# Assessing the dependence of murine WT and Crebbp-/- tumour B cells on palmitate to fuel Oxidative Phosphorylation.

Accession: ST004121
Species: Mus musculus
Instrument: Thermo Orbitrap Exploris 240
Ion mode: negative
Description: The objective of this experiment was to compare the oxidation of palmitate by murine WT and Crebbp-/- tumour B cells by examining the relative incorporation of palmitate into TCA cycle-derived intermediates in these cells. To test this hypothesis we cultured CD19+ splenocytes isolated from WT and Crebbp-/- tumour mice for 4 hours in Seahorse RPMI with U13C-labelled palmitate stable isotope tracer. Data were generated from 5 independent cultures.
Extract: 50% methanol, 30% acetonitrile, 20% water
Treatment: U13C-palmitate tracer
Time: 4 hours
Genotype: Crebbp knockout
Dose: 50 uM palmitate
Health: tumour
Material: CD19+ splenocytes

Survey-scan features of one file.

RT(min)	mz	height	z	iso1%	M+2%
7.92	211.001	4.0e4	-	-	-
7.93	341.109	1.0e5	-	-	-
7.93	517.097	7.7e4	1	50	-
7.93	493.109	7.1e4	1	40	-
7.93	187.004	5.0e4	-	-	-
7.93	495.116	4.8e4	-	-	-
7.93	794.155	4.3e4	-	-	-
7.93	181.014	4.2e4	-	-	-
7.93	346.067	4.0e4	-	-	-
7.95	300.081	1.7e5	1	26	-
7.95	153.028	1.1e5	-	-	-
7.95	302.088	7.1e4	-	-	-
7.95	78.919	4.0e4	-	-	-
7.96	368.038	1.7e5	-	-	-
7.96	515.091	1.4e5	-	-	-
7.96	320.090	8.1e4	-	-	-
7.96	529.122	7.0e4	-	-	-
7.96	808.171	4.9e4	-	-	-
7.96	314.111	4.7e4	-	-	-
7.96	193.021	4.6e4	-	-	-
7.96	322.063	4.3e4	-	-	-
7.96	697.103	3.9e4	-	-	-
7.99	653.140	2.5e5	1	27	-
7.99	873.189	5.0e4	-	-	-
8.01	172.958	3.5e5	-	-	-
8.01	116.929	2.1e5	-	-	-
8.01	306.063	7.0e4	-	-	-
8.01	73.567	4.5e4	-	-	-
8.01	193.014	4.3e4	-	-	-
8.01	220.074	4.0e4	-	-	-
8.02	540.054	1.7e5	1	20	-
8.02	675.122	9.2e4	-	-	-
8.02	218.067	8.3e4	-	-	-
8.02	206.047	7.9e4	-	-	-
8.02	76.519	7.3e4	-	-	-
8.02	377.142	4.5e4	-	-	-
8.02	97.030	4.4e4	-	-	-
8.02	684.084	4.0e4	-	-	-
8.04	324.094	2.8e5	1	17	24
8.04	350.040	6.2e4	-	-	-
8.04	824.249	5.2e4	-	-	-
8.04	235.954	4.6e4	-	-	-
8.04	208.020	4.1e4	-	-	-
8.04	728.252	4.0e4	-	-	-
8.06	328.059	7.6e5	1	11	5
8.06	309.087	4.0e5	-	-	-
8.06	613.160	3.5e5	1	24	11
8.06	517.164	3.2e5	1	19	-
8.06	304.061	2.3e5	1	14	11
8.06	307.075	2.0e5	-	-	-
8.06	152.535	1.7e5	-	-	-
8.06	539.146	1.5e5	-	-	-
8.06	99.045	9.9e4	-	-	-
8.06	321.130	9.1e4	-	-	-
8.06	664.107	7.6e4	-	-	-
8.06	796.226	6.5e4	-	-	-
8.06	511.124	5.8e4	-	-	-
8.06	446.091	5.2e4	-	-	-
8.06	488.027	4.1e4	-	-	-
8.06	310.079	4.1e4	-	-	-
8.07	311.093	5.6e5	1	7	5
8.07	321.087	3.2e5	1	15	-
8.07	310.090	3.1e5	-	-	-
8.07	635.143	1.8e5	1	30	-
8.07	272.089	1.8e5	-	-	-
8.07	121.041	8.4e4	-	-	-
8.07	657.126	6.0e4	-	-	-
8.07	498.104	5.4e4	-	-	-
8.07	189.040	5.2e4	-	-	-
8.07	288.066	4.9e4	-	-	-
8.07	846.230	4.8e4	-	-	-
8.07	410.050	4.6e4	-	-	-
8.09	151.063	4.8e5	-	-	-
8.09	305.045	3.5e5	-	-	-
8.09	272.883	2.8e5	-	-	-
8.09	245.971	2.1e5	-	-	-
8.09	195.906	1.8e5	-	-	-
8.09	338.066	1.7e5	-	-	-
8.09	379.115	7.1e4	-	-	-
8.09	146.041	5.1e4	-	-	-
8.09	349.120	5.0e4	-	-	-
8.09	354.061	4.8e4	-	-	-
8.09	351.094	4.8e4	-	-	-
8.09	344.032	4.7e4	-	-	-
8.09	306.041	4.7e4	-	-	-
8.09	444.199	4.4e4	-	-	-
8.09	499.100	4.3e4	-	-	-
8.09	337.083	4.2e4	-	-	-
8.10	165.059	2.6e5	-	-	-
8.10	489.143	2.5e5	1	18	-
8.10	475.111	1.5e5	-	-	-
8.10	700.230	3.9e4	-	-	-
8.12	497.094	8.5e4	-	-	-
8.12	809.155	7.0e4	1	49	56
8.12	201.040	5.0e4	-	-	-
8.12	658.178	4.9e4	-	-	-
8.12	478.122	4.2e4	-	-	-
8.12	477.106	4.1e4	-	-	-
8.13	165.019	6.8e5	-	-	-
8.13	170.035	1.8e5	-	-	-
